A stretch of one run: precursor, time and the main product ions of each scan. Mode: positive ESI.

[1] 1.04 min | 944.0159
pico 140.064 intens. 999, pico 448.831 intens. 932, pico 469.188 intens. 111, pico 697.647 intens. 777, pico 732.677 intens. 444, pico 747.632 intens. 622, pico 791.376 intens. 733, pico 826.631 intens. 488, pico 931.352 intens. 422

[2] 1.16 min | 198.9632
pico 105.086 intens. 341, pico 116.059 intens. 404, pico 116.934 intens. 420, pico 120.952 intens. 428, pico 122.947 intens. 333, pico 138.954 intens. 587, pico 139.968 intens. 341, pico 140.905 intens. 428, pico 140.956 intens. 285, pico 153.963 intens. 301, pico 156.966 intens. 999, pico 168.964 intens. 357, pico 174.974 intens. 658, pico 176.984 intens. 357

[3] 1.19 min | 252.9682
pico 111.044 intens. 245, pico 115.969 intens. 360, pico 130.010 intens. 280, pico 151.112 intens. 245, pico 198.931 intens. 462, pico 212.916 intens. 280, pico 216.939 intens. 508, pico 216.961 intens. 297, pico 218.934 intens. 451, pico 230.933 intens. 274, pico 233.915 intens. 274, pico 234.915 intens. 257, pico 234.952 intens. 999, pico 235.944 intens. 440

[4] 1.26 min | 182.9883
pico 96.997 intens. 317, pico 97.967 intens. 999, pico 98.962 intens. 328, pico 100.933 intens. 235, pico 101.948 intens. 284, pico 106.964 intens. 268, pico 114.955 intens. 268, pico 116.973 intens. 279, pico 124.974 intens. 295, pico 126.963 intens. 229, pico 138.964 intens. 240, pico 138.990 intens. 377, pico 139.986 intens. 284, pico 142.982 intens. 273

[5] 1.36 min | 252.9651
pico 110.976 intens. 232, pico 130.008 intens. 309, pico 155.923 intens. 361, pico 177.917 intens. 284, pico 179.927 intens. 277, pico 194.907 intens. 277, pico 198.919 intens. 735, pico 199.938 intens. 342, pico 200.924 intens. 284, pico 216.938 intens. 464, pico 217.934 intens. 251, pico 218.934 intens. 284, pico 223.916 intens. 284, pico 234.951 intens. 999

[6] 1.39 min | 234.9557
pico 116.932 intens. 449, pico 120.953 intens. 376, pico 138.962 intens. 467, pico 150.963 intens. 367, pico 166.955 intens. 477, pico 175.984 intens. 495, pico 178.975 intens. 385, pico 180.919 intens. 339, pico 182.975 intens. 412, pico 196.938 intens. 412, pico 199.936 intens. 339, pico 212.922 intens. 412, pico 217.937 intens. 367, pico 234.957 intens. 999

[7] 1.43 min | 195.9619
pico 120.947 intens. 366, pico 136.931 intens. 392, pico 138.952 intens. 856, pico 138.986 intens. 544, pico 140.957 intens. 294, pico 144.959 intens. 312, pico 152.953 intens. 384, pico 156.960 intens. 999, pico 157.028 intens. 285, pico 163.939 intens. 366, pico 174.973 intens. 526, pico 174.998 intens. 268, pico 187.028 intens. 348, pico 192.937 intens. 366

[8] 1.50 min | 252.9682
pico 126.956 intens. 333, pico 140.919 intens. 292, pico 148.911 intens. 349, pico 174.980 intens. 382, pico 180.920 intens. 317, pico 182.932 intens. 317, pico 182.983 intens. 374, pico 198.922 intens. 601, pico 213.893 intens. 406, pico 216.941 intens. 625, pico 228.887 intens. 341, pico 234.949 intens. 999, pico 235.013 intens. 292, pico 235.952 intens. 560

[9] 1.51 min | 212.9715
pico 104.959 intens. 515, pico 116.936 intens. 421, pico 120.951 intens. 515, pico 122.949 intens. 494, pico 122.978 intens. 452, pico 133.982 intens. 505, pico 134.945 intens. 421, pico 150.960 intens. 463, pico 156.970 intens. 999, pico 158.007 intens. 442, pico 173.931 intens. 431, pico 175.910 intens. 452, pico 180.916 intens. 505, pico 186.938 intens. 494

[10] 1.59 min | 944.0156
pico 107.965 intens. 438, pico 377.734 intens. 36, pico 684.358 intens. 248, pico 729.685 intens. 284, pico 793.231 intens. 328, pico 855.508 intens. 226, pico 907.971 intens. 146, pico 927.227 intens. 109, pico 932.221 intens. 168, pico 944.003 intens. 999

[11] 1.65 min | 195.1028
pico 97.938 intens. 370, pico 107.959 intens. 346, pico 128.955 intens. 395, pico 136.933 intens. 298, pico 138.950 intens. 379, pico 140.947 intens. 242, pico 146.969 intens. 274, pico 148.959 intens. 314, pico 151.092 intens. 330, pico 156.962 intens. 999, pico 158.965 intens. 330, pico 164.903 intens. 306, pico 174.974 intens. 322, pico 180.079 intens. 250

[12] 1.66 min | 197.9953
pico 114.975 intens. 478, pico 116.936 intens. 367, pico 120.944 intens. 435, pico 121.949 intens. 333, pico 138.955 intens. 717, pico 140.958 intens. 393, pico 156.961 intens. 965, pico 158.969 intens. 538, pico 159.966 intens. 427, pico 166.959 intens. 376, pico 169.062 intens. 401, pico 174.975 intens. 999, pico 175.992 intens. 538, pico 176.989 intens. 529

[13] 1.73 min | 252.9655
pico 87.941 intens. 413, pico 163.921 intens. 346, pico 182.986 intens. 293, pico 198.930 intens. 999, pico 198.968 intens. 383, pico 199.940 intens. 353, pico 200.896 intens. 398, pico 212.045 intens. 376, pico 216.939 intens. 406, pico 218.937 intens. 368, pico 234.953 intens. 360, pico 235.932 intens. 338, pico 236.881 intens. 308, pico 236.948 intens. 631

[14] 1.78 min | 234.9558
pico 98.994 intens. 500, pico 101.951 intens. 567, pico 113.957 intens. 391, pico 122.966 intens. 540, pico 130.931 intens. 594, pico 136.917 intens. 473, pico 156.977 intens. 486, pico 161.957 intens. 270, pico 164.926 intens. 742, pico 176.891 intens. 418, pico 178.946 intens. 621, pico 180.918 intens. 459, pico 200.927 intens. 405, pico 216.946 intens. 999

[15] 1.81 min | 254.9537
pico 108.106 intens. 370, pico 155.881 intens. 319, pico 157.975 intens. 465, pico 176.928 intens. 344, pico 180.945 intens. 379, pico 184.911 intens. 344, pico 196.067 intens. 362, pico 198.932 intens. 396, pico 199.935 intens. 336, pico 200.933 intens. 319, pico 216.940 intens. 577, pico 234.952 intens. 999, pico 236.948 intens. 706, pico 237.960 intens. 379

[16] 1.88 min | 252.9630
pico 144.091 intens. 224, pico 149.032 intens. 168, pico 150.917 intens. 172, pico 167.083 intens. 159, pico 170.011 intens. 220, pico 174.988 intens. 194, pico 182.913 intens. 168, pico 191.945 intens. 293, pico 198.929 intens. 258, pico 200.927 intens. 245, pico 207.893 intens. 190, pico 216.941 intens. 301, pico 222.925 intens. 194, pico 234.950 intens. 999

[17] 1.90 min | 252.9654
pico 103.037 intens. 362, pico 109.899 intens. 338, pico 112.965 intens. 322, pico 116.974 intens. 346, pico 149.945 intens. 338, pico 165.903 intens. 330, pico 170.941 intens. 443, pico 176.976 intens. 314, pico 197.939 intens. 411, pico 202.932 intens. 338, pico 216.934 intens. 999, pico 223.937 intens. 395, pico 234.953 intens. 491, pico 235.948 intens. 395

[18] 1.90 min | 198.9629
pico 112.990 intens. 305, pico 114.099 intens. 296, pico 115.069 intens. 330, pico 132.065 intens. 347, pico 138.953 intens. 999, pico 140.964 intens. 288, pico 156.963 intens. 491, pico 159.968 intens. 398, pico 174.983 intens. 305, pico 175.966 intens. 322, pico 176.915 intens. 398, pico 176.963 intens. 330, pico 178.930 intens. 288, pico 179.951 intens. 423

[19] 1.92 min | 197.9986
pico 117.071 intens. 200, pico 138.952 intens. 886, pico 139.961 intens. 225, pico 141.958 intens. 215, pico 150.958 intens. 307, pico 155.079 intens. 241, pico 156.962 intens. 512, pico 157.962 intens. 179, pico 158.972 intens. 225, pico 166.957 intens. 256, pico 173.962 intens. 256, pico 174.970 intens. 999, pico 179.058 intens. 220, pico 194.996 intens. 225

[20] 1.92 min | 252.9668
pico 156.971 intens. 391, pico 163.959 intens. 205, pico 173.905 intens. 177, pico 173.931 intens. 226, pico 180.895 intens. 181, pico 180.928 intens. 210, pico 198.929 intens. 999, pico 199.005 intens. 169, pico 200.925 intens. 262, pico 208.930 intens. 210, pico 216.936 intens. 294, pico 218.937 intens. 177, pico 232.915 intens. 169, pico 234.950 intens. 439

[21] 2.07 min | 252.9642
pico 105.069 intens. 439, pico 114.955 intens. 401, pico 130.936 intens. 495, pico 152.955 intens. 364, pico 157.001 intens. 355, pico 164.013 intens. 495, pico 165.966 intens. 364, pico 182.940 intens. 439, pico 190.918 intens. 514, pico 198.923 intens. 681, pico 201.955 intens. 448, pico 217.940 intens. 364, pico 234.949 intens. 999, pico 236.948 intens. 373

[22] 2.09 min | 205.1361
pico 107.947 intens. 370, pico 116.972 intens. 300, pico 120.954 intens. 999, pico 126.963 intens. 290, pico 131.976 intens. 300, pico 132.045 intens. 400, pico 134.077 intens. 450, pico 144.949 intens. 230, pico 156.969 intens. 789, pico 157.021 intens. 360, pico 175.995 intens. 340, pico 190.899 intens. 549

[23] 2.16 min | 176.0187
pico 116.974 intens. 90, pico 120.923 intens. 306, pico 120.941 intens. 459, pico 128.962 intens. 369, pico 135.940 intens. 306, pico 137.978 intens. 369, pico 138.954 intens. 999, pico 139.949 intens. 324, pico 141.939 intens. 99, pico 154.970 intens. 306, pico 156.969 intens. 675, pico 157.960 intens. 261, pico 168.948 intens. 432

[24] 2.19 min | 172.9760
pico 116.931 intens. 346, pico 119.895 intens. 417, pico 120.955 intens. 291, pico 134.941 intens. 999, pico 138.956 intens. 393, pico 153.951 intens. 236, pico 154.955 intens. 283, pico 156.966 intens. 378, pico 157.962 intens. 385, pico 169.907 intens. 47

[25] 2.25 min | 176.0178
pico 92.899 intens. 318, pico 96.895 intens. 389, pico 116.987 intens. 407, pico 120.951 intens. 530, pico 122.947 intens. 389, pico 133.981 intens. 477, pico 134.941 intens. 451, pico 138.952 intens. 999, pico 140.084 intens. 557, pico 141.966 intens. 327, pico 153.949 intens. 327, pico 156.963 intens. 566, pico 157.964 intens. 398, pico 158.972 intens. 707

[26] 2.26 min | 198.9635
pico 104.992 intens. 174, pico 106.969 intens. 202, pico 120.953 intens. 399, pico 131.018 intens. 202, pico 134.938 intens. 361, pico 138.956 intens. 192, pico 139.952 intens. 178, pico 152.960 intens. 211, pico 156.899 intens. 225, pico 156.961 intens. 999, pico 158.957 intens. 192, pico 158.961 intens. 169, pico 174.973 intens. 718, pico 176.980 intens. 347

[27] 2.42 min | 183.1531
pico 97.957 intens. 398, pico 104.962 intens. 398, pico 106.964 intens. 999, pico 117.004 intens. 366, pico 120.958 intens. 439, pico 120.981 intens. 406, pico 124.976 intens. 763, pico 126.965 intens. 828, pico 130.974 intens. 366, pico 133.982 intens. 406, pico 135.000 intens. 366, pico 136.959 intens. 495, pico 156.968 intens. 341, pico 172.997 intens. 382

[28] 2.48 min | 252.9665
pico 90.884 intens. 239, pico 128.941 intens. 297, pico 143.017 intens. 316, pico 165.894 intens. 264, pico 174.903 intens. 322, pico 180.916 intens. 309, pico 185.927 intens. 264, pico 196.952 intens. 213, pico 198.931 intens. 303, pico 200.925 intens. 213, pico 216.938 intens. 999, pico 217.927 intens. 200, pico 234.947 intens. 599, pico 236.951 intens. 232

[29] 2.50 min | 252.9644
pico 140.919 intens. 255, pico 156.971 intens. 269, pico 164.980 intens. 338, pico 174.988 intens. 317, pico 180.919 intens. 269, pico 183.913 intens. 262, pico 191.942 intens. 276, pico 198.922 intens. 999, pico 199.928 intens. 331, pico 200.913 intens. 276, pico 216.935 intens. 765, pico 234.942 intens. 289, pico 235.034 intens. 372, pico 236.951 intens. 296

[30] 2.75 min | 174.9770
pico 97.961 intens. 234, pico 106.965 intens. 239, pico 106.981 intens. 253, pico 115.939 intens. 249, pico 116.932 intens. 239, pico 138.952 intens. 711, pico 139.963 intens. 219, pico 140.963 intens. 204, pico 142.989 intens. 224, pico 154.988 intens. 209, pico 156.963 intens. 999, pico 158.969 intens. 219, pico 159.960 intens. 214, pico 174.974 intens. 323

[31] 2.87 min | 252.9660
pico 134.947 intens. 248, pico 138.962 intens. 236, pico 162.830 intens. 321, pico 167.920 intens. 266, pico 173.931 intens. 242, pico 175.966 intens. 309, pico 177.920 intens. 303, pico 198.932 intens. 357, pico 199.935 intens. 357, pico 200.918 intens. 248, pico 216.945 intens. 575, pico 234.953 intens. 999, pico 236.958 intens. 266, pico 238.950 intens. 248

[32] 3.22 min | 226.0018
pico 88.978 intens. 543, pico 98.961 intens. 434, pico 120.950 intens. 478, pico 126.978 intens. 510, pico 130.072 intens. 445, pico 134.940 intens. 999, pico 138.964 intens. 456, pico 140.011 intens. 456, pico 144.902 intens. 467, pico 148.971 intens. 445, pico 152.952 intens. 434, pico 156.976 intens. 434, pico 174.993 intens. 434, pico 178.082 intens. 489

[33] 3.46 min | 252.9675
pico 116.929 intens. 295, pico 117.954 intens. 371, pico 137.103 intens. 419, pico 155.920 intens. 428, pico 162.837 intens. 352, pico 165.899 intens. 333, pico 168.977 intens. 380, pico 190.987 intens. 333, pico 198.923 intens. 333, pico 198.946 intens. 457, pico 205.911 intens. 400, pico 216.944 intens. 999, pico 233.909 intens. 485, pico 234.948 intens. 685

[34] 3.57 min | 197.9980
pico 100.957 intens. 388, pico 105.069 intens. 524, pico 120.956 intens. 378, pico 123.079 intens. 310, pico 129.908 intens. 320, pico 138.952 intens. 679, pico 140.959 intens. 378, pico 140.975 intens. 466, pico 156.964 intens. 999, pico 158.967 intens. 340, pico 174.973 intens. 815, pico 176.984 intens. 388, pico 188.973 intens. 330, pico 192.986 intens. 562

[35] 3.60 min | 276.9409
pico 116.968 intens. 268, pico 140.067 intens. 275, pico 166.903 intens. 333, pico 172.129 intens. 405, pico 198.936 intens. 999, pico 204.933 intens. 326, pico 206.901 intens. 275, pico 210.937 intens. 275, pico 216.940 intens. 680, pico 221.936 intens. 348, pico 234.951 intens. 579, pico 235.959 intens. 319, pico 261.930 intens. 398, pico 264.953 intens. 391

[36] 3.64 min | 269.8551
pico 110.069 intens. 823, pico 111.071 intens. 481, pico 115.088 intens. 435, pico 123.121 intens. 537, pico 136.031 intens. 407, pico 162.147 intens. 453, pico 165.139 intens. 426, pico 182.104 intens. 481, pico 190.132 intens. 999, pico 213.131 intens. 601, pico 225.174 intens. 759, pico 242.190 intens. 583, pico 250.885 intens. 453, pico 268.187 intens. 703

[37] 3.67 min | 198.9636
pico 112.954 intens. 185, pico 116.940 intens. 202, pico 116.987 intens. 289, pico 118.047 intens. 219, pico 120.954 intens. 583, pico 122.066 intens. 191, pico 134.104 intens. 231, pico 134.935 intens. 219, pico 138.953 intens. 491, pico 140.959 intens. 260, pico 156.963 intens. 999, pico 174.971 intens. 433, pico 175.966 intens. 416, pico 176.973 intens. 722

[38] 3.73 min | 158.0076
pico 76.985 intens. 291, pico 88.956 intens. 358, pico 101.955 intens. 408, pico 106.964 intens. 383, pico 115.968 intens. 425, pico 117.954 intens. 300, pico 124.972 intens. 541, pico 132.086 intens. 366, pico 132.959 intens. 316, pico 133.979 intens. 999, pico 134.984 intens. 416, pico 142.065 intens. 300, pico 142.986 intens. 433, pico 156.079 intens. 391

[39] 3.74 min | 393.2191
pico 137.059 intens. 539, pico 141.103 intens. 573, pico 149.023 intens. 999, pico 198.133 intens. 573, pico 212.904 intens. 527, pico 227.012 intens. 651, pico 231.175 intens. 595, pico 280.859 intens. 516, pico 285.959 intens. 550, pico 293.940 intens. 617, pico 310.880 intens. 505, pico 322.880 intens. 505, pico 389.169 intens. 494, pico 390.147 intens. 527

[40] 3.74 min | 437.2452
pico 145.105 intens. 819, pico 217.098 intens. 779, pico 252.119 intens. 839, pico 294.100 intens. 779, pico 301.364 intens. 919, pico 313.144 intens. 978, pico 318.965 intens. 799, pico 325.126 intens. 759, pico 350.881 intens. 938, pico 357.839 intens. 919, pico 366.383 intens. 879, pico 375.869 intens. 999, pico 390.942 intens. 919, pico 414.395 intens. 999

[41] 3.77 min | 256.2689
pico 95.093 intens. 400, pico 100.077 intens. 422, pico 105.035 intens. 577, pico 126.045 intens. 488, pico 145.967 intens. 400, pico 158.932 intens. 411, pico 186.905 intens. 433, pico 205.932 intens. 555, pico 217.937 intens. 444, pico 218.829 intens. 411, pico 231.941 intens. 488, pico 234.941 intens. 999, pico 236.965 intens. 555, pico 242.917 intens. 433

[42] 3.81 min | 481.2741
pico 117.069 intens. 647, pico 227.150 intens. 647, pico 286.902 intens. 888, pico 331.128 intens. 610, pico 337.175 intens. 795, pico 349.343 intens. 832, pico 366.104 intens. 721, pico 374.927 intens. 684, pico 377.394 intens. 999, pico 391.382 intens. 703, pico 420.870 intens. 851, pico 436.832 intens. 684, pico 450.325 intens. 870, pico 479.255 intens. 777

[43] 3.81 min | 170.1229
pico 106.876 intens. 292, pico 106.944 intens. 246, pico 106.994 intens. 338, pico 116.932 intens. 999, pico 125.957 intens. 446, pico 133.973 intens. 223, pico 144.076 intens. 261, pico 152.949 intens. 246

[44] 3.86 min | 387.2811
pico 130.053 intens. 611, pico 150.093 intens. 361, pico 158.904 intens. 435, pico 182.058 intens. 481, pico 205.133 intens. 999, pico 206.134 intens. 472, pico 216.064 intens. 416, pico 238.157 intens. 361, pico 240.133 intens. 472, pico 253.074 intens. 361, pico 271.148 intens. 361, pico 311.881 intens. 518, pico 318.883 intens. 398, pico 319.384 intens. 407

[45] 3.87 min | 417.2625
pico 127.084 intens. 816, pico 237.144 intens. 733, pico 254.152 intens. 782, pico 280.139 intens. 799, pico 281.122 intens. 733, pico 283.145 intens. 899, pico 287.168 intens. 899, pico 308.953 intens. 766, pico 319.181 intens. 882, pico 319.352 intens. 899, pico 380.866 intens. 882, pico 392.194 intens. 899, pico 399.766 intens. 749, pico 412.905 intens. 999

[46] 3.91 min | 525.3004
pico 200.099 intens. 597, pico 260.005 intens. 649, pico 301.143 intens. 999, pico 335.854 intens. 623, pico 362.887 intens. 493, pico 382.874 intens. 675, pico 389.374 intens. 701, pico 393.484 intens. 454, pico 430.888 intens. 558, pico 437.261 intens. 480, pico 444.520 intens. 493, pico 450.803 intens. 493, pico 457.479 intens. 506, pico 463.981 intens. 675

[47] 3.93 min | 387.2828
pico 103.039 intens. 502, pico 177.092 intens. 228, pico 178.125 intens. 214, pico 205.129 intens. 999, pico 247.076 intens. 205, pico 252.859 intens. 228, pico 275.099 intens. 190, pico 278.935 intens. 228, pico 294.872 intens. 246, pico 310.905 intens. 190, pico 318.901 intens. 200, pico 321.861 intens. 228, pico 354.889 intens. 205, pico 363.171 intens. 242

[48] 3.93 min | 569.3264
pico 153.095 intens. 698, pico 156.017 intens. 698, pico 157.111 intens. 999, pico 199.072 intens. 886, pico 248.071 intens. 943, pico 280.183 intens. 698, pico 354.057 intens. 924, pico 357.237 intens. 641, pico 392.411 intens. 773, pico 420.331 intens. 698, pico 444.482 intens. 622, pico 449.933 intens. 848, pico 492.915 intens. 754, pico 556.005 intens. 660

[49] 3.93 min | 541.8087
pico 141.103 intens. 378, pico 197.131 intens. 420, pico 216.922 intens. 395, pico 286.939 intens. 403, pico 378.702 intens. 428, pico 404.244 intens. 445, pico 415.721 intens. 411, pico 447.092 intens. 453, pico 451.507 intens. 420, pico 458.817 intens. 462, pico 480.489 intens. 453, pico 483.259 intens. 378, pico 498.489 intens. 680, pico 539.269 intens. 999

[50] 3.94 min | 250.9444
pico 115.969 intens. 504, pico 117.069 intens. 438, pico 123.112 intens. 371, pico 139.051 intens. 523, pico 189.146 intens. 409, pico 194.907 intens. 447, pico 198.932 intens. 999, pico 212.048 intens. 390, pico 216.941 intens. 666, pico 217.949 intens. 466, pico 225.001 intens. 495, pico 230.942 intens. 380, pico 232.123 intens. 361, pico 234.947 intens. 380

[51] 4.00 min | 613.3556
pico 139.002 intens. 672, pico 422.833 intens. 634, pico 447.829 intens. 576, pico 471.782 intens. 615, pico 477.045 intens. 615, pico 501.931 intens. 999, pico 504.449 intens. 595, pico 514.832 intens. 403, pico 516.708 intens. 480, pico 550.248 intens. 749, pico 568.374 intens. 692, pico 587.802 intens. 653, pico 604.220 intens. 442, pico 611.320 intens. 615

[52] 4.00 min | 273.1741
pico 126.987 intens. 543, pico 136.938 intens. 445, pico 151.943 intens. 445, pico 184.121 intens. 489, pico 185.124 intens. 673, pico 186.124 intens. 478, pico 198.082 intens. 434, pico 216.938 intens. 999, pico 227.174 intens. 423, pico 234.958 intens. 825, pico 245.926 intens. 717, pico 253.924 intens. 565, pico 256.170 intens. 945, pico 271.185 intens. 434

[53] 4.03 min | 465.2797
pico 159.115 intens. 628, pico 191.141 intens. 525, pico 209.137 intens. 513, pico 241.198 intens. 999, pico 318.361 intens. 641, pico 319.241 intens. 538, pico 319.961 intens. 602, pico 342.333 intens. 794, pico 344.904 intens. 538, pico 354.840 intens. 577, pico 388.204 intens. 589, pico 405.077 intens. 564, pico 412.293 intens. 833, pico 435.344 intens. 679

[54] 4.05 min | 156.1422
pico 106.960 intens. 327, pico 116.008 intens. 150, pico 116.931 intens. 424, pico 116.968 intens. 760, pico 124.970 intens. 398, pico 133.980 intens. 424, pico 134.945 intens. 919, pico 134.985 intens. 690, pico 142.060 intens. 416, pico 142.987 intens. 999, pico 146.972 intens. 239, pico 154.067 intens. 274

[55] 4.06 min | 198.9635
pico 105.948 intens. 296, pico 106.992 intens. 351, pico 113.011 intens. 358, pico 116.927 intens. 310, pico 120.954 intens. 503, pico 122.952 intens. 627, pico 125.059 intens. 331, pico 137.120 intens. 386, pico 138.950 intens. 999, pico 139.954 intens. 407, pico 156.964 intens. 613, pico 158.977 intens. 503, pico 174.971 intens. 641, pico 186.935 intens. 282

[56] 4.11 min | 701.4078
pico 133.092 intens. 666, pico 133.980 intens. 833, pico 139.949 intens. 666, pico 359.720 intens. 812, pico 414.095 intens. 874, pico 468.829 intens. 770, pico 521.414 intens. 999, pico 528.848 intens. 708, pico 534.806 intens. 708, pico 564.877 intens. 645, pico 639.781 intens. 895, pico 662.948 intens. 625, pico 692.631 intens. 666, pico 699.852 intens. 874

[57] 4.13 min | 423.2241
pico 106.075 intens. 306, pico 139.086 intens. 342, pico 154.060 intens. 441, pico 178.122 intens. 306, pico 181.050 intens. 342, pico 205.132 intens. 999, pico 241.065 intens. 396, pico 277.955 intens. 360, pico 320.951 intens. 405, pico 344.834 intens. 342, pico 394.815 intens. 324, pico 397.799 intens. 360, pico 399.058 intens. 333, pico 421.233 intens. 351

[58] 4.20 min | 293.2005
pico 99.955 intens. 633, pico 140.145 intens. 999, pico 160.130 intens. 866, pico 179.135 intens. 682, pico 193.941 intens. 799, pico 202.128 intens. 816, pico 230.102 intens. 616, pico 239.112 intens. 649, pico 245.108 intens. 799, pico 245.872 intens. 749, pico 261.058 intens. 949, pico 275.033 intens. 633, pico 280.909 intens. 716, pico 291.121 intens. 882

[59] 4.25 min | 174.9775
pico 62.019 intens. 256, pico 116.933 intens. 341, pico 116.979 intens. 356, pico 120.942 intens. 356, pico 122.938 intens. 341, pico 134.942 intens. 310, pico 138.950 intens. 294, pico 139.952 intens. 395, pico 149.959 intens. 349, pico 156.960 intens. 999, pico 156.978 intens. 612, pico 157.961 intens. 325, pico 168.959 intens. 294, pico 174.974 intens. 558

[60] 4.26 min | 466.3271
pico 102.054 intens. 454, pico 149.110 intens. 429, pico 165.093 intens. 462, pico 197.137 intens. 495, pico 213.162 intens. 999, pico 214.167 intens. 446, pico 227.142 intens. 454, pico 230.163 intens. 413, pico 241.158 intens. 553, pico 319.245 intens. 611, pico 337.252 intens. 677, pico 412.284 intens. 619, pico 430.296 intens. 462, pico 464.231 intens. 471

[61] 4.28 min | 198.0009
pico 96.899 intens. 325, pico 105.942 intens. 241, pico 138.951 intens. 523, pico 139.952 intens. 223, pico 140.956 intens. 819, pico 143.001 intens. 223, pico 156.097 intens. 211, pico 156.876 intens. 205, pico 156.961 intens. 999, pico 157.955 intens. 223, pico 158.968 intens. 180, pico 174.979 intens. 253, pico 176.984 intens. 265, pico 185.117 intens. 271

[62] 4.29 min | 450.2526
pico 144.079 intens. 999, pico 146.068 intens. 789, pico 177.108 intens. 754, pico 221.125 intens. 771, pico 284.077 intens. 877, pico 313.106 intens. 824, pico 324.839 intens. 859, pico 345.944 intens. 771, pico 379.357 intens. 877, pico 391.288 intens. 859, pico 407.838 intens. 771, pico 413.731 intens. 789, pico 413.921 intens. 964, pico 416.842 intens. 964

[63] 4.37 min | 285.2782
pico 134.942 intens. 890, pico 135.054 intens. 999, pico 150.101 intens. 963, pico 156.145 intens. 799, pico 185.122 intens. 890, pico 215.088 intens. 818, pico 216.940 intens. 926, pico 223.119 intens. 981, pico 226.132 intens. 999, pico 230.927 intens. 799, pico 235.914 intens. 999, pico 244.939 intens. 799, pico 268.279 intens. 818, pico 283.333 intens. 799

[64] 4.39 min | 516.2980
pico 177.040 intens. 706, pico 232.130 intens. 775, pico 277.096 intens. 706, pico 312.187 intens. 689, pico 324.889 intens. 706, pico 391.068 intens. 741, pico 415.405 intens. 999, pico 421.778 intens. 964, pico 428.911 intens. 775, pico 436.854 intens. 706, pico 454.339 intens. 758, pico 455.171 intens. 741, pico 458.847 intens. 758, pico 513.267 intens. 964

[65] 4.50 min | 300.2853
pico 120.077 intens. 221, pico 135.048 intens. 230, pico 140.144 intens. 999, pico 167.081 intens. 235, pico 185.927 intens. 240, pico 209.142 intens. 250, pico 209.160 intens. 269, pico 238.876 intens. 245, pico 245.885 intens. 245, pico 248.093 intens. 279, pico 253.137 intens. 255, pico 256.183 intens. 226, pico 264.237 intens. 250, pico 300.283 intens. 226

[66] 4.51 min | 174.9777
pico 82.014 intens. 121, pico 108.998 intens. 257, pico 118.922 intens. 76, pico 118.961 intens. 202, pico 120.956 intens. 202, pico 128.003 intens. 187, pico 138.948 intens. 999, pico 139.947 intens. 131, pico 152.952 intens. 161, pico 156.977 intens. 358, pico 174.975 intens. 343

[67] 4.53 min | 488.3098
pico 163.066 intens. 874, pico 191.116 intens. 714, pico 307.189 intens. 749, pico 334.880 intens. 749, pico 366.063 intens. 749, pico 400.830 intens. 928, pico 414.828 intens. 749, pico 426.367 intens. 767, pico 428.919 intens. 856, pico 434.913 intens. 928, pico 470.283 intens. 999, pico 470.314 intens. 946, pico 471.289 intens. 767, pico 486.762 intens. 803

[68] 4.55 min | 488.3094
pico 102.066 intens. 413, pico 214.916 intens. 500, pico 264.122 intens. 375, pico 307.210 intens. 442, pico 350.880 intens. 394, pico 352.875 intens. 423, pico 365.146 intens. 413, pico 394.824 intens. 490, pico 412.796 intens. 384, pico 415.276 intens. 394, pico 416.245 intens. 442, pico 428.851 intens. 432, pico 470.284 intens. 999, pico 485.274 intens. 413

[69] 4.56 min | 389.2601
pico 100.025 intens. 463, pico 131.018 intens. 682, pico 176.037 intens. 475, pico 177.085 intens. 451, pico 178.119 intens. 536, pico 205.131 intens. 999, pico 257.146 intens. 524, pico 258.914 intens. 548, pico 264.132 intens. 658, pico 266.144 intens. 500, pico 302.370 intens. 573, pico 331.215 intens. 451, pico 347.894 intens. 500, pico 371.187 intens. 463

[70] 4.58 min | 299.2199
pico 92.044 intens. 698, pico 95.085 intens. 580, pico 98.975 intens. 548, pico 128.946 intens. 483, pico 170.094 intens. 462, pico 185.116 intens. 806, pico 188.110 intens. 537, pico 198.126 intens. 999, pico 199.125 intens. 462, pico 212.108 intens. 494, pico 212.137 intens. 655, pico 213.151 intens. 483, pico 254.193 intens. 784, pico 256.168 intens. 483

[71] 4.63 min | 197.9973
pico 116.972 intens. 363, pico 117.945 intens. 400, pico 120.953 intens. 999, pico 122.946 intens. 690, pico 134.944 intens. 400, pico 137.071 intens. 436, pico 138.960 intens. 645, pico 140.962 intens. 490, pico 150.001 intens. 363, pico 156.966 intens. 463, pico 174.979 intens. 400, pico 176.976 intens. 390, pico 184.905 intens. 381, pico 194.993 intens. 409

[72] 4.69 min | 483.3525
pico 226.041 intens. 303, pico 241.158 intens. 219, pico 247.116 intens. 219, pico 279.144 intens. 230, pico 292.086 intens. 292, pico 303.118 intens. 258, pico 337.253 intens. 298, pico 343.915 intens. 342, pico 344.875 intens. 241, pico 370.884 intens. 253, pico 372.861 intens. 253, pico 386.347 intens. 292, pico 412.285 intens. 999, pico 413.296 intens. 275

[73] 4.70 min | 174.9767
pico 92.897 intens. 489, pico 97.956 intens. 489, pico 105.079 intens. 369, pico 119.054 intens. 391, pico 124.974 intens. 652, pico 134.947 intens. 956, pico 138.950 intens. 999, pico 140.947 intens. 391, pico 140.964 intens. 369, pico 146.022 intens. 423, pico 156.080 intens. 380, pico 156.963 intens. 879, pico 156.981 intens. 956, pico 158.145 intens. 554

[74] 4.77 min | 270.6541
pico 93.093 intens. 703, pico 107.086 intens. 802, pico 128.041 intens. 591, pico 141.025 intens. 859, pico 172.070 intens. 605, pico 200.081 intens. 619, pico 202.765 intens. 788, pico 206.111 intens. 718, pico 210.140 intens. 647, pico 222.135 intens. 816, pico 229.031 intens. 633, pico 230.751 intens. 718, pico 235.120 intens. 774, pico 244.139 intens. 999

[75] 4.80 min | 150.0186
pico 77.998 intens. 38, pico 106.065 intens. 999, pico 107.067 intens. 389, pico 110.977 intens. 290, pico 124.004 intens. 244, pico 133.076 intens. 473, pico 134.081 intens. 374, pico 138.953 intens. 359

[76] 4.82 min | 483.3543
pico 152.117 intens. 318, pico 158.079 intens. 363, pico 212.144 intens. 305, pico 227.141 intens. 454, pico 261.035 intens. 363, pico 281.103 intens. 389, pico 304.196 intens. 331, pico 318.204 intens. 285, pico 337.246 intens. 311, pico 353.945 intens. 298, pico 403.875 intens. 285, pico 412.285 intens. 999, pico 413.287 intens. 467, pico 455.692 intens. 285

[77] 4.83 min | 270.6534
pico 119.085 intens. 641, pico 131.999 intens. 999, pico 134.099 intens. 686, pico 136.924 intens. 611, pico 147.039 intens. 701, pico 156.988 intens. 626, pico 182.152 intens. 701, pico 183.007 intens. 611, pico 184.083 intens. 641, pico 208.863 intens. 656, pico 211.148 intens. 760, pico 213.116 intens. 790, pico 216.099 intens. 656, pico 253.128 intens. 611

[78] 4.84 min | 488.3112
pico 253.166 intens. 310, pico 276.192 intens. 310, pico 337.252 intens. 397, pico 368.118 intens. 286, pico 389.856 intens. 298, pico 404.820 intens. 286, pico 405.225 intens. 321, pico 413.265 intens. 847, pico 414.283 intens. 345, pico 428.843 intens. 315, pico 441.901 intens. 292, pico 470.294 intens. 999, pico 471.278 intens. 403, pico 485.773 intens. 339

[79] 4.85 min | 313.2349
pico 121.104 intens. 721, pico 126.054 intens. 721, pico 137.098 intens. 803, pico 167.065 intens. 721, pico 181.087 intens. 770, pico 191.945 intens. 721, pico 198.129 intens. 999, pico 206.054 intens. 705, pico 212.103 intens. 721, pico 228.120 intens. 786, pico 251.904 intens. 705, pico 268.957 intens. 836, pico 281.927 intens. 819, pico 294.916 intens. 721

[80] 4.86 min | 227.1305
pico 96.087 intens. 418, pico 98.983 intens. 306, pico 115.039 intens. 418, pico 117.982 intens. 428, pico 128.064 intens. 418, pico 138.963 intens. 449, pico 139.968 intens. 387, pico 156.978 intens. 907, pico 165.021 intens. 357, pico 166.962 intens. 428, pico 171.027 intens. 377, pico 174.987 intens. 999, pico 184.954 intens. 367, pico 202.975 intens. 326

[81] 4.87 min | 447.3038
pico 174.133 intens. 326, pico 209.128 intens. 543, pico 213.169 intens. 442, pico 221.240 intens. 427, pico 237.166 intens. 304, pico 293.285 intens. 442, pico 317.888 intens. 355, pico 320.238 intens. 355, pico 337.153 intens. 311, pico 337.255 intens. 999, pico 339.206 intens. 362, pico 353.133 intens. 311, pico 359.255 intens. 318, pico 431.896 intens. 333

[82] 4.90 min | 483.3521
pico 171.115 intens. 350, pico 205.095 intens. 335, pico 209.134 intens. 328, pico 211.157 intens. 416, pico 227.146 intens. 467, pico 227.185 intens. 445, pico 243.171 intens. 379, pico 243.193 intens. 357, pico 269.199 intens. 365, pico 337.255 intens. 613, pico 338.267 intens. 408, pico 370.248 intens. 365, pico 412.283 intens. 999, pico 413.288 intens. 423

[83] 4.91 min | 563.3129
pico 136.074 intens. 370, pico 173.097 intens. 170, pico 233.165 intens. 999, pico 261.162 intens. 614, pico 279.167 intens. 159, pico 283.143 intens. 218, pico 341.049 intens. 170, pico 351.692 intens. 411, pico 352.196 intens. 289, pico 352.811 intens. 166, pico 424.215 intens. 326, pico 433.219 intens. 285, pico 433.720 intens. 440, pico 478.536 intens. 189

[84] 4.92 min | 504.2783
pico 59.048 intens. 583, pico 120.081 intens. 649, pico 171.105 intens. 699, pico 201.105 intens. 599, pico 236.158 intens. 849, pico 275.128 intens. 932, pico 378.419 intens. 832, pico 378.802 intens. 566, pico 392.880 intens. 816, pico 397.279 intens. 799, pico 412.290 intens. 566, pico 428.202 intens. 599, pico 440.856 intens. 999, pico 486.247 intens. 766

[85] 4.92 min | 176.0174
pico 96.995 intens. 516, pico 108.944 intens. 505, pico 112.961 intens. 54, pico 115.057 intens. 999, pico 119.962 intens. 451, pico 123.046 intens. 601, pico 128.064 intens. 440, pico 129.068 intens. 569, pico 134.942 intens. 376, pico 136.975 intens. 376, pico 138.966 intens. 365, pico 139.949 intens. 440, pico 141.065 intens. 440, pico 156.965 intens. 505

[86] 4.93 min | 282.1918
pico 105.073 intens. 296, pico 109.104 intens. 255, pico 115.075 intens. 276, pico 143.084 intens. 282, pico 147.116 intens. 282, pico 150.960 intens. 303, pico 182.090 intens. 262, pico 184.111 intens. 999, pico 184.967 intens. 282, pico 185.116 intens. 358, pico 212.153 intens. 310, pico 225.960 intens. 372, pico 240.176 intens. 358, pico 280.089 intens. 303

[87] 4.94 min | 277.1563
pico 107.074 intens. 394, pico 134.940 intens. 816, pico 154.082 intens. 339, pico 158.103 intens. 385, pico 162.026 intens. 422, pico 176.910 intens. 348, pico 188.088 intens. 532, pico 195.065 intens. 385, pico 200.084 intens. 385, pico 216.941 intens. 385, pico 221.928 intens. 403, pico 223.151 intens. 449, pico 234.948 intens. 999, pico 237.920 intens. 467

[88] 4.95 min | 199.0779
pico 105.948 intens. 258, pico 117.947 intens. 293, pico 120.954 intens. 247, pico 122.975 intens. 201, pico 137.974 intens. 230, pico 140.958 intens. 207, pico 142.948 intens. 253, pico 148.979 intens. 293, pico 156.963 intens. 287, pico 158.103 intens. 235, pico 158.971 intens. 505, pico 163.980 intens. 230, pico 174.969 intens. 999, pico 192.981 intens. 247

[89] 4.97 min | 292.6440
pico 115.054 intens. 398, pico 116.104 intens. 398, pico 157.076 intens. 510, pico 160.133 intens. 999, pico 181.087 intens. 612, pico 185.103 intens. 418, pico 188.905 intens. 591, pico 189.105 intens. 449, pico 226.119 intens. 489, pico 233.116 intens. 530, pico 233.152 intens. 500, pico 233.925 intens. 581, pico 248.143 intens. 540, pico 253.137 intens. 520

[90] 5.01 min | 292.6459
pico 112.925 intens. 535, pico 215.132 intens. 504, pico 216.102 intens. 626, pico 223.151 intens. 504, pico 224.157 intens. 565, pico 226.122 intens. 535, pico 234.172 intens. 575, pico 235.128 intens. 696, pico 244.127 intens. 797, pico 246.157 intens. 494, pico 247.846 intens. 555, pico 249.107 intens. 494, pico 253.137 intens. 999, pico 279.154 intens. 504

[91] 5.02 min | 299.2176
pico 158.043 intens. 786, pico 173.003 intens. 737, pico 176.069 intens. 884, pico 184.109 intens. 737, pico 186.093 intens. 852, pico 188.110 intens. 786, pico 195.124 intens. 770, pico 204.131 intens. 884, pico 213.942 intens. 819, pico 215.105 intens. 999, pico 223.145 intens. 852, pico 267.963 intens. 753, pico 289.118 intens. 819, pico 295.245 intens. 770

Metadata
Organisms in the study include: Acropora, Porites
Instrument: maXis
Run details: setting: Flint island; transect sample: E; material: coral or algae tissue disc; method: maXis qTOF positive mode; extract: 70% methanol
Project: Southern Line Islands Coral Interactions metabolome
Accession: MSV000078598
